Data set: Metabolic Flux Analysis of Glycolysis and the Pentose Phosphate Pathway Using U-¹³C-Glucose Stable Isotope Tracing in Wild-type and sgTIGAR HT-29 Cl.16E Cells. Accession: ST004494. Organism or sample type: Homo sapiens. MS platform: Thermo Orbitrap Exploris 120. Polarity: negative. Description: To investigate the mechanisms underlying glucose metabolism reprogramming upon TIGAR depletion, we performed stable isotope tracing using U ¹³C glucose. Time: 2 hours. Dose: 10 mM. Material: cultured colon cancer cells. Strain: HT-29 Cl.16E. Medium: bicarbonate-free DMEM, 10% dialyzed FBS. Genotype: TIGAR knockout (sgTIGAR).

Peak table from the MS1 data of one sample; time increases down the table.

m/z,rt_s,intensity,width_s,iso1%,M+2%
111.0088,341,1.6e6,1,-,-
572.9770,341,2.8e5,1,-,-
116.0256,341,2.7e5,2,-,-
87.0087,341,2.6e5,1,-,-
160.0251,341,2.5e5,1,-,-
260.8924,341,2.1e5,1,-,-
238.9104,341,2.0e5,1,-,-
453.0182,341,7.3e5,2,-,-
336.0694,341,5.5e5,2,-,-
168.9812,341,4.0e5,2,-,-
136.0074,341,2.6e5,1,-,-
302.0518,341,2.0e5,2,-,-
426.0128,342,9.7e5,2,15,-
202.9689,342,8.7e5,2,-,-
431.0290,342,3.4e5,1,-,-
275.0448,342,3.3e5,1,-,-
550.9950,342,3.0e5,2,-,-
98.9738,342,1.7e6,1,-,-
306.0765,342,3.5e5,4,-,-
267.9621,342,2.7e5,5,-,-
393.1086,342,5.4e5,2,-,-
338.9887,342,4.8e5,4,-,-
160.9297,342,3.3e5,3,-,-
532.8286,342,2.6e5,7,-,-
554.7791,342,2.0e5,4,-,-
316.8690,342,1.8e6,4,-,-
488.8772,342,1.1e6,4,-,-
202.9323,342,6.6e5,4,-,-
804.2182,342,4.2e5,2,-,-
258.9265,342,3.2e5,3,-,-
218.9327,342,1.9e5,4,-,-
641.0907,342,1.9e5,232,-,-
317.9235,342,1.7e5,4,-,-
412.8822,343,1.8e6,5,-,-
80.9633,343,9.3e5,3,-,-
397.8897,343,6.0e5,4,-,-
510.8590,343,5.6e5,4,-,-
178.9601,343,4.4e5,2,-,-
420.8681,343,4.0e5,4,-,-
608.8361,343,4.0e5,4,-,-
